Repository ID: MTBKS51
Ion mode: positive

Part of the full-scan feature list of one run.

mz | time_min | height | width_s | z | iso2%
556.463 | 16.87 | 1.3e2 | 4 | - | -
401.291 | 16.90 | 1.7e2 | 31 | - | -
536.507 | 16.90 | 1.4e2 | 6 | - | -
700.578 | 16.90 | 1.3e2 | 7 | - | -
594.597 | 16.90 | 1.3e2 | 8 | - | -
600.503 | 16.90 | 1.3e2 | 5 | - | -
571.471 | 16.90 | 1.2e2 | 10 | - | -
482.426 | 16.91 | 1.5e2 | 7 | - | -
445.329 | 16.91 | 1.4e2 | 23 | - | -
552.544 | 16.91 | 1.3e2 | 11 | - | -
485.393 | 16.91 | 1.2e2 | 4 | - | -
531.446 | 16.91 | 1.2e2 | 7 | - | -
549.494 | 16.91 | 1.2e2 | 8 | - | -
658.526 | 16.92 | 1.9e2 | 22 | - | -
590.558 | 16.92 | 1.2e2 | 2 | 1 | -
607.558 | 16.92 | 1.2e2 | 9 | - | -
510.488 | 16.93 | 1.2e2 | 7 | - | -
401.295 | 16.94 | 1.6e2 | 6 | - | -
658.535 | 16.95 | 2.0e2 | 6 | - | -
573.474 | 16.95 | 1.3e2 | 4 | - | -
536.169 | 16.95 | 1.4e3 | 6 | 1 | 41
548.504 | 16.95 | 1.3e2 | 9 | - | -
454.384 | 16.98 | 1.6e2 | 23 | - | -
590.555 | 16.98 | 1.2e2 | 4 | - | -
612.521 | 17.02 | 1.2e2 | 9 | - | -
702.221 | 17.03 | 1.8e2 | 3 | 1 | 62
634.625 | 17.03 | 1.3e2 | 9 | - | -
529.426 | 17.04 | 1.5e2 | 10 | - | -
614.508 | 17.05 | 2.1e2 | 16 | - | -
576.542 | 17.05 | 1.7e2 | 42 | - | -
564.543 | 17.05 | 1.7e2 | 13 | - | -
529.431 | 17.05 | 1.6e2 | 15 | - | -
566.566 | 17.05 | 1.5e2 | 7 | - | -
338.323 | 17.06 | 2.5e3 | 3 | - | -
339.344 | 17.06 | 1.4e3 | 5 | - | -
675.682 | 17.06 | 1.1e3 | 3 | 1 | 19
338.790 | 17.06 | 3.5e2 | 3 | - | -
340.359 | 17.06 | 2.6e2 | 3 | - | -
228.197 | 17.06 | 2.4e2 | 4 | 1 | -
338.873 | 17.06 | 2.4e2 | 3 | - | -
321.316 | 17.06 | 1.9e2 | 3 | - | -
496.459 | 17.06 | 1.4e2 | 11 | - | -
584.506 | 17.06 | 1.2e2 | 6 | - | -
482.423 | 17.06 | 2.0e2 | 10 | - | -
620.607 | 17.06 | 1.6e2 | 18 | - | -
590.564 | 17.06 | 1.5e2 | 9 | - | -
512.420 | 17.06 | 1.4e2 | 18 | - | -
534.495 | 17.06 | 1.3e2 | 19 | - | -
626.554 | 17.06 | 1.2e2 | 4 | - | -
484.391 | 17.07 | 2.9e2 | 131 | 1 | 24
528.420 | 17.07 | 2.4e2 | 91 | - | -
570.471 | 17.07 | 2.2e2 | 87 | - | -
391.293 | 17.07 | 2.0e2 | 20 | - | -
468.399 | 17.07 | 1.7e2 | 22 | - | -
608.607 | 17.07 | 1.5e2 | 20 | - | -
622.621 | 17.07 | 1.4e2 | 4 | - | -
582.597 | 17.07 | 1.3e2 | 6 | - | -
454.400 | 17.08 | 2.7e2 | 3 | - | -
658.527 | 17.08 | 1.8e2 | 29 | 1 | -
536.514 | 17.08 | 1.7e2 | 26 | - | -
535.491 | 17.08 | 1.3e2 | 7 | - | -
574.525 | 17.08 | 1.3e2 | 9 | - | -
646.622 | 17.08 | 1.2e2 | 41 | - | -
447.363 | 17.08 | 1.2e2 | 5 | - | -
642.562 | 17.08 | 1.2e2 | 9 | - | -
572.460 | 17.09 | 2.0e2 | 32 | - | -
524.497 | 17.09 | 1.9e2 | 7 | - | -
578.560 | 17.09 | 1.8e2 | 10 | - | -
601.506 | 17.09 | 1.3e2 | 6 | - | -
452.406 | 17.09 | 1.3e2 | 28 | - | -
506.460 | 17.09 | 1.2e2 | 17 | - | -
526.437 | 17.10 | 1.9e2 | 27 | - | -
503.427 | 17.10 | 1.2e2 | 12 | - | -
335.282 | 17.10 | 1.2e2 | 52 | - | -
640.562 | 17.10 | 1.2e2 | 10 | - | -
600.508 | 17.11 | 1.8e2 | 6 | - | -
550.530 | 17.11 | 1.7e2 | 38 | - | -
580.575 | 17.11 | 1.7e2 | 12 | 1 | -
586.494 | 17.11 | 1.6e2 | 10 | - | -
612.531 | 17.11 | 1.5e2 | 11 | - | -
438.383 | 17.11 | 1.4e2 | 7 | - | -
602.557 | 17.11 | 1.4e2 | 4 | - | -
606.592 | 17.12 | 1.6e2 | 23 | - | -
510.498 | 17.12 | 1.2e2 | 12 | - | -
524.508 | 17.12 | 1.7e2 | 6 | - | -
592.575 | 17.12 | 1.7e2 | 7 | - | -
440.365 | 17.13 | 2.5e2 | 91 | - | -
538.525 | 17.13 | 1.6e2 | 14 | - | -
496.452 | 17.13 | 1.5e2 | 9 | - | -
568.580 | 17.13 | 1.2e2 | 19 | - | -
480.437 | 17.13 | 1.2e2 | 9 | - | -
563.497 | 17.14 | 1.9e2 | 3 | - | -
396.338 | 17.14 | 1.6e2 | 47 | - | -
560.505 | 17.14 | 1.4e2 | 12 | - | -
535.496 | 17.14 | 1.2e2 | 6 | - | -
556.457 | 17.15 | 1.6e2 | 28 | - | -
520.477 | 17.15 | 1.3e2 | 17 | - | -
537.508 | 17.15 | 1.3e2 | 7 | - | -
519.467 | 17.15 | 1.2e2 | 4 | - | -
549.501 | 17.15 | 1.2e2 | 3 | - | -
580.580 | 17.16 | 1.6e2 | 14 | - | -
632.606 | 17.16 | 1.4e2 | 21 | 1 | -
648.635 | 17.16 | 1.3e2 | 7 | - | -
455.392 | 17.16 | 1.2e2 | 4 | - | -
552.542 | 17.17 | 1.6e2 | 12 | - | -
542.442 | 17.17 | 1.5e2 | 42 | - | -
648.623 | 17.17 | 1.3e2 | 10 | - | -
366.323 | 17.17 | 1.3e2 | 26 | - | -
424.370 | 17.17 | 1.3e2 | 39 | - | -
592.575 | 17.17 | 1.8e2 | 8 | - | -
571.477 | 17.17 | 1.6e2 | 21 | - | -
521.477 | 17.17 | 1.3e2 | 33 | - | -
508.484 | 17.17 | 1.2e2 | 3 | - | -
510.490 | 17.18 | 1.2e2 | 2 | - | -
596.610 | 17.18 | 1.2e2 | 48 | - | -
536.506 | 17.19 | 1.6e2 | 3 | - | -
628.549 | 17.19 | 1.5e2 | 14 | - | -
487.384 | 17.19 | 1.3e2 | 14 | - | -
401.290 | 17.20 | 1.8e2 | 22 | - | -
604.576 | 17.20 | 1.7e2 | 21 | - | -
602.548 | 17.20 | 1.4e2 | 3 | - | -
468.394 | 17.20 | 1.4e2 | 8 | - | -
517.443 | 17.20 | 1.3e2 | 19 | - | -
605.558 | 17.20 | 1.2e2 | 7 | - | -
523.496 | 17.20 | 1.2e2 | 26 | - | -
582.600 | 17.21 | 1.2e2 | 11 | - | -
600.508 | 17.22 | 1.5e2 | 3 | - | -
522.496 | 17.22 | 1.5e2 | 46 | - | -
584.505 | 17.22 | 1.3e2 | 4 | - | -
524.502 | 17.23 | 1.6e2 | 5 | - | -
557.464 | 17.23 | 1.3e2 | 23 | - | -
535.492 | 17.23 | 1.3e2 | 26 | - | -
588.545 | 17.23 | 1.3e2 | 35 | - | -
670.583 | 17.23 | 1.2e2 | 6 | - | -
454.381 | 17.24 | 1.9e2 | 6 | - | -
419.325 | 17.24 | 1.9e2 | 19 | - | -
590.562 | 17.24 | 1.6e2 | 35 | - | -
615.508 | 17.24 | 1.3e2 | 7 | - | -
618.590 | 17.25 | 1.5e2 | 19 | - | -
630.583 | 17.25 | 1.2e2 | 3 | - | -
438.388 | 17.26 | 1.5e2 | 40 | - | -
614.516 | 17.27 | 2.2e2 | 7 | - | -
622.616 | 17.27 | 1.6e2 | 6 | - | -
424.368 | 17.27 | 1.2e2 | 33 | - | -
410.356 | 17.28 | 1.8e2 | 139 | - | -
622.606 | 17.28 | 1.8e2 | 6 | - | -
543.451 | 17.28 | 1.2e2 | 17 | - | -
564.545 | 17.28 | 1.9e2 | 37 | - | -
573.472 | 17.28 | 1.7e2 | 19 | - | -
562.529 | 17.28 | 1.6e2 | 31 | - | -
634.628 | 17.28 | 1.4e2 | 10 | - | -
552.546 | 17.29 | 1.7e2 | 6 | 1 | -
445.325 | 17.29 | 1.7e2 | 28 | - | -
572.458 | 17.30 | 1.9e2 | 3 | - | -
600.509 | 17.30 | 1.6e2 | 8 | - | -
586.496 | 17.30 | 1.4e2 | 2 | - | -
496.455 | 17.31 | 1.7e2 | 9 | - | -
534.498 | 17.31 | 1.3e2 | 30 | - | -
550.524 | 17.32 | 1.8e2 | 7 | - | -
566.552 | 17.32 | 1.7e2 | 5 | - | -
663.465 | 17.33 | 2.8e2 | 7 | 1 | -
765.560 | 17.33 | 2.3e2 | 4 | 1 | -
614.509 | 17.33 | 1.9e2 | 12 | 1 | -
524.509 | 17.33 | 1.5e2 | 15 | - | -
582.593 | 17.33 | 1.2e2 | 7 | - | -
763.528 | 17.34 | 5.1e2 | 6 | - | -
764.546 | 17.34 | 4.8e2 | 6 | - | -
708.522 | 17.34 | 2.5e2 | 7 | 1 | -
694.506 | 17.34 | 2.5e2 | 7 | - | -
538.534 | 17.34 | 1.4e2 | 6 | - | -
750.536 | 17.34 | 2.6e2 | 6 | - | -
526.436 | 17.34 | 1.5e2 | 19 | - | -
487.385 | 17.34 | 1.3e2 | 18 | - | -
606.591 | 17.35 | 1.7e2 | 12 | - | -
695.520 | 17.35 | 1.5e2 | 6 | - | -
622.629 | 17.37 | 1.3e2 | 5 | - | -
574.529 | 17.37 | 1.3e2 | 5 | - | -
601.505 | 17.37 | 1.2e2 | 3 | - | -
617.533 | 17.39 | 1.3e2 | 4 | - | -
546.498 | 17.39 | 1.2e2 | 22 | - | -
550.531 | 17.39 | 1.8e2 | 17 | - | -
507.454 | 17.40 | 1.2e2 | 8 | - | -
570.473 | 17.41 | 2.0e2 | 28 | - | -
758.233 | 17.41 | 2.0e2 | 16 | 1 | -
594.595 | 17.41 | 1.7e2 | 37 | - | -
632.600 | 17.41 | 1.5e2 | 8 | - | -
531.443 | 17.41 | 1.4e2 | 12 | - | -
482.426 | 17.42 | 1.8e2 | 8 | - | -
860.683 | 17.42 | 1.4e2 | 6 | 1 | -
440.364 | 17.43 | 2.4e2 | 18 | - | -
618.588 | 17.43 | 1.6e2 | 15 | - | -
441.365 | 17.43 | 1.2e2 | 9 | - | -
702.560 | 17.44 | 1.6e2 | 15 | - | -
604.571 | 17.44 | 1.5e2 | 15 | - | -
522.495 | 17.44 | 1.4e2 | 6 | - | -
760.230 | 17.44 | 1.3e2 | 15 | 1 | 28
622.622 | 17.44 | 1.3e2 | 11 | - | -
419.330 | 17.44 | 1.3e2 | 7 | - | -
626.564 | 17.44 | 1.2e2 | 8 | - | -
816.652 | 17.45 | 1.9e2 | 6 | 1 | -
600.508 | 17.45 | 1.6e2 | 12 | - | -
576.543 | 17.46 | 1.5e2 | 15 | - | -
485.391 | 17.46 | 1.3e2 | 24 | - | -
772.623 | 17.47 | 2.3e2 | 5 | 1 | -
615.513 | 17.47 | 1.3e2 | 4 | - | -
580.572 | 17.48 | 1.7e2 | 6 | - | -
537.511 | 17.48 | 1.3e2 | 18 | - | -
606.584 | 17.49 | 1.6e2 | 3 | - | -
512.419 | 17.49 | 1.5e2 | 17 | - | -
538.525 | 17.49 | 1.4e2 | 19 | - | -
650.655 | 17.49 | 1.2e2 | 13 | - | -
454.384 | 17.50 | 2.0e2 | 12 | - | -
556.454 | 17.50 | 1.4e2 | 3 | - | -
646.611 | 17.50 | 1.3e2 | 7 | - | -
632.609 | 17.50 | 1.3e2 | 9 | - | -
520.479 | 17.50 | 1.2e2 | 14 | - | -
510.497 | 17.50 | 1.2e2 | 36 | 1 | -
561.494 | 17.50 | 1.2e2 | 8 | - | -
615.503 | 17.50 | 1.2e2 | 3 | - | -
728.600 | 17.50 | 3.0e2 | 6 | 1 | -
656.575 | 17.50 | 1.3e2 | 3 | - | -
684.212 | 17.51 | 6.9e2 | 8 | 1 | 57
698.600 | 17.51 | 1.4e2 | 5 | - | -
571.476 | 17.51 | 1.4e2 | 12 | - | -
700.229 | 17.51 | 1.4e2 | 6 | - | -
684.576 | 17.52 | 3.1e2 | 6 | 1 | -
699.228 | 17.52 | 1.9e2 | 8 | - | -
634.616 | 17.52 | 1.4e2 | 5 | - | -
700.220 | 17.52 | 1.4e2 | 6 | 1 | -
689.542 | 17.52 | 1.2e2 | 9 | - | -
698.229 | 17.53 | 2.5e2 | 9 | - | -
606.593 | 17.53 | 1.7e2 | 5 | - | -
644.565 | 17.53 | 1.4e2 | 5 | - | -
640.547 | 17.54 | 2.8e2 | 4 | 1 | -
580.578 | 17.54 | 1.5e2 | 9 | - | -
572.469 | 17.55 | 2.1e2 | 14 | - | -
573.480 | 17.55 | 1.5e2 | 8 | - | -
590.552 | 17.55 | 1.4e2 | 5 | - | -
507.461 | 17.55 | 1.3e2 | 4 | - | -
596.516 | 17.56 | 2.4e2 | 5 | - | -
614.508 | 17.56 | 1.9e2 | 6 | - | -
452.407 | 17.56 | 1.2e2 | 10 | - | -
566.544 | 17.57 | 2.2e2 | 5 | - | -
482.428 | 17.57 | 1.7e2 | 8 | - | -
573.472 | 17.57 | 1.5e2 | 5 | - | -
650.639 | 17.57 | 1.2e2 | 4 | - | -
102.129 | 17.58 | 2.0e2 | 93 | - | -
557.464 | 17.58 | 1.7e2 | 15 | - | -
597.517 | 17.58 | 1.6e2 | 9 | - | -
522.490 | 17.59 | 1.8e2 | 14 | - | -
529.433 | 17.59 | 1.7e2 | 22 | - | -
508.472 | 17.59 | 1.6e2 | 16 | - | -
468.406 | 17.59 | 1.4e2 | 10 | - | -
513.420 | 17.60 | 1.8e2 | 10 | 1 | -
557.454 | 17.60 | 1.7e2 | 8 | - | -
606.585 | 17.60 | 1.6e2 | 3 | - | -
684.587 | 17.60 | 1.3e2 | 10 | - | -
469.397 | 17.61 | 1.6e2 | 4 | - | -
357.264 | 17.61 | 2.0e2 | 44 | - | -
608.608 | 17.61 | 1.4e2 | 9 | - | -
401.290 | 17.62 | 2.2e2 | 27 | - | -
489.348 | 17.62 | 1.3e2 | 3 | 1 | -
473.364 | 17.62 | 1.2e2 | 2 | - | -
445.324 | 17.63 | 2.1e2 | 23 | 1 | -
620.606 | 17.65 | 1.7e2 | 41 | - | -
584.495 | 17.65 | 1.2e2 | 9 | - | -
482.417 | 17.66 | 1.3e2 | 5 | - | -
776.240 | 17.67 | 1.7e2 | 4 | 1 | 54
576.547 | 17.67 | 1.6e2 | 14 | - | -
790.256 | 17.67 | 1.5e2 | 4 | 1 | 63
601.506 | 17.67 | 1.3e2 | 8 | - | -
604.575 | 17.68 | 1.5e2 | 17 | - | -
602.554 | 17.68 | 1.4e2 | 29 | - | -
517.432 | 17.68 | 1.4e2 | 5 | - | -
636.629 | 17.68 | 1.2e2 | 6 | - | -
410.353 | 17.69 | 2.2e2 | 9 | - | -
578.560 | 17.69 | 1.7e2 | 18 | - | -
632.599 | 17.69 | 1.6e2 | 7 | - | -
618.588 | 17.69 | 1.5e2 | 10 | - | -
622.625 | 17.70 | 1.4e2 | 13 | 1 | -
571.484 | 17.70 | 1.3e2 | 7 | - | -
552.538 | 17.71 | 1.7e2 | 6 | - | -
580.577 | 17.71 | 1.5e2 | 8 | - | -
600.516 | 17.71 | 1.5e2 | 3 | - | -
628.553 | 17.71 | 1.3e2 | 6 | - | -
510.489 | 17.71 | 1.3e2 | 7 | - | -
559.483 | 17.71 | 1.2e2 | 3 | - | -
572.473 | 17.72 | 1.8e2 | 2 | - | -
592.575 | 17.72 | 1.7e2 | 12 | - | -
523.491 | 17.72 | 1.3e2 | 15 | - | -
610.629 | 17.72 | 1.2e2 | 13 | - | -
566.563 | 17.72 | 1.6e2 | 7 | - | -
536.513 | 17.72 | 1.6e2 | 5 | - | -
273.169 | 17.72 | 1.4e2 | 18 | - | -
440.363 | 17.73 | 2.1e2 | 5 | - | -
587.507 | 17.73 | 1.3e2 | 10 | - | -
512.419 | 17.73 | 1.3e2 | 8 | - | -
473.372 | 17.73 | 1.3e2 | 5 | - | -
455.388 | 17.73 | 1.2e2 | 6 | - | -
588.545 | 17.73 | 1.2e2 | 26 | - | -
454.385 | 17.74 | 2.2e2 | 11 | - | -
573.479 | 17.74 | 1.7e2 | 7 | - | -
658.534 | 17.74 | 1.5e2 | 5 | - | -
620.613 | 17.74 | 1.4e2 | 4 | - | -
487.381 | 17.74 | 1.3e2 | 10 | - | -
646.622 | 17.74 | 1.3e2 | 2 | - | -
537.511 | 17.74 | 1.3e2 | 4 | - | -
475.398 | 17.74 | 1.3e2 | 62 | - | -
532.472 | 17.74 | 1.3e2 | 9 | - | -
535.495 | 17.74 | 1.2e2 | 4 | - | -
498.406 | 17.75 | 1.8e2 | 67 | - | -
482.427 | 17.75 | 1.7e2 | 3 | - | -
566.556 | 17.75 | 1.7e2 | 3 | - | -
538.523 | 17.75 | 1.5e2 | 11 | - | -
524.509 | 17.75 | 1.4e2 | 12 | - | -
585.502 | 17.75 | 1.2e2 | 3 | - | -
520.479 | 17.75 | 1.2e2 | 10 | - | -
578.556 | 17.76 | 1.6e2 | 9 | - | -
562.524 | 17.76 | 1.5e2 | 23 | - | -
538.530 | 17.76 | 1.5e2 | 14 | - | -
556.461 | 17.76 | 1.4e2 | 15 | - | -
606.595 | 17.76 | 1.4e2 | 7 | - | -
534.497 | 17.76 | 1.4e2 | 5 | - | -
527.436 | 17.76 | 1.3e2 | 7 | - | -
560.510 | 17.76 | 1.2e2 | 21 | - | -
559.492 | 17.76 | 1.2e2 | 4 | - | -
468.407 | 17.77 | 1.7e2 | 5 | - | -
550.526 | 17.77 | 1.6e2 | 7 | - | -
542.440 | 17.77 | 1.5e2 | 17 | - | -
519.459 | 17.77 | 1.5e2 | 24 | - | -
521.476 | 17.77 | 1.4e2 | 14 | - | -
702.547 | 17.77 | 1.2e2 | 14 | - | -
561.499 | 17.77 | 1.2e2 | 5 | - | -
366.323 | 17.78 | 1.5e2 | 12 | - | -
634.623 | 17.78 | 1.5e2 | 13 | - | -
571.476 | 17.78 | 1.4e2 | 4 | - | -
507.457 | 17.78 | 1.4e2 | 5 | - | -
545.477 | 17.78 | 1.3e2 | 4 | - | -
477.413 | 17.78 | 1.2e2 | 13 | - | -
419.335 | 17.78 | 1.2e2 | 18 | - | -
526.437 | 17.78 | 1.6e2 | 6 | - | -
493.447 | 17.78 | 1.3e2 | 5 | - | -
503.426 | 17.78 | 1.3e2 | 7 | - | -
512.413 | 17.78 | 1.2e2 | 3 | - | -
548.512 | 17.79 | 1.6e2 | 37 | - | -
594.596 | 17.79 | 1.4e2 | 4 | - | -
543.452 | 17.79 | 1.4e2 | 16 | - | -
632.608 | 17.79 | 1.3e2 | 3 | - | -
527.855 | 17.80 | 5.1e2 | 3 | - | -
146.982 | 17.80 | 4.0e2 | 15 | - | -
103.958 | 17.80 | 3.0e2 | 5 | - | -
490.818 | 17.81 | 2.7e3 | 2 | 1 | -
449.791 | 17.81 | 1.1e3 | 2 | - | -
486.825 | 17.81 | 8.8e2 | 4 | 1 | 84
494.818 | 17.81 | 6.7e2 | 2 | - | -
445.800 | 17.81 | 2.6e2 | 2 | - | -
484.832 | 17.81 | 1.8e2 | 4 | - | -
102.509 | 17.82 | 6.6e2 | 2 | - | -
121.959 | 17.82 | 5.7e2 | 2 | - | -
103.508 | 17.82 | 4.3e2 | 2 | - | -
192.980 | 17.82 | 4.3e2 | 2 | 1 | -
104.508 | 17.82 | 2.9e2 | 2 | - | -
107.963 | 17.82 | 2.6e2 | 2 | - | -
533.703 | 17.82 | 2.5e2 | 3 | - | -
109.965 | 17.83 | 1.6e2 | 2 | - | -
139.926 | 17.83 | 5.9e2 | 3 | - | -
141.924 | 17.83 | 5.1e2 | 3 | 1 | 71
223.992 | 17.83 | 2.8e2 | 4 | 1 | -
145.927 | 17.83 | 1.4e2 | 4 | - | -
172.957 | 17.84 | 7.0e2 | 3 | - | -
144.984 | 17.84 | 3.6e2 | 3 | - | -
133.931 | 17.84 | 1.9e2 | 3 | - | -
284.839 | 17.84 | 1.5e2 | 4 | - | -
131.932 | 17.85 | 3.8e2 | 4 | - | -
300.898 | 17.86 | 1.4e2 | 9 | - | -
158.006 | 17.86 | 1.2e2 | 13 | - | -
241.888 | 17.88 | 1.3e2 | 8 | - | -
110.019 | 17.89 | 4.2e2 | 14 | - | -
182.984 | 17.90 | 5.8e2 | 13 | - | -
111.978 | 17.90 | 2.0e2 | 15 | - | -
303.887 | 17.90 | 1.6e2 | 6 | - | -
285.863 | 17.90 | 1.4e2 | 3 | - | -
154.991 | 17.91 | 4.6e2 | 16 | - | -
297.884 | 17.91 | 1.6e2 | 11 | - | -
158.962 | 17.92 | 6.9e2 | 20 | - | -
128.954 | 17.93 | 2.7e2 | 19 | - | -
295.885 | 17.94 | 2.1e2 | 11 | - | -
363.790 | 17.96 | 1.2e2 | 5 | - | -
139.967 | 17.98 | 1.4e2 | 20 | - | -
114.969 | 17.98 | 1.2e2 | 24 | - | -
408.790 | 17.98 | 1.2e2 | 16 | - | -
258.887 | 17.99 | 3.4e2 | 17 | - | -
142.965 | 18.00 | 1.4e2 | 22 | - | -
287.890 | 18.00 | 4.1e2 | 11 | - | -
141.956 | 18.01 | 9.3e2 | 35 | - | -
363.794 | 18.01 | 1.4e2 | 13 | - | -
130.968 | 18.02 | 3.3e2 | 21 | - | -
113.961 | 18.03 | 8.4e2 | 28 | - | -
246.865 | 18.04 | 2.6e2 | 16 | - | -
159.971 | 18.04 | 1.5e2 | 20 | - | -
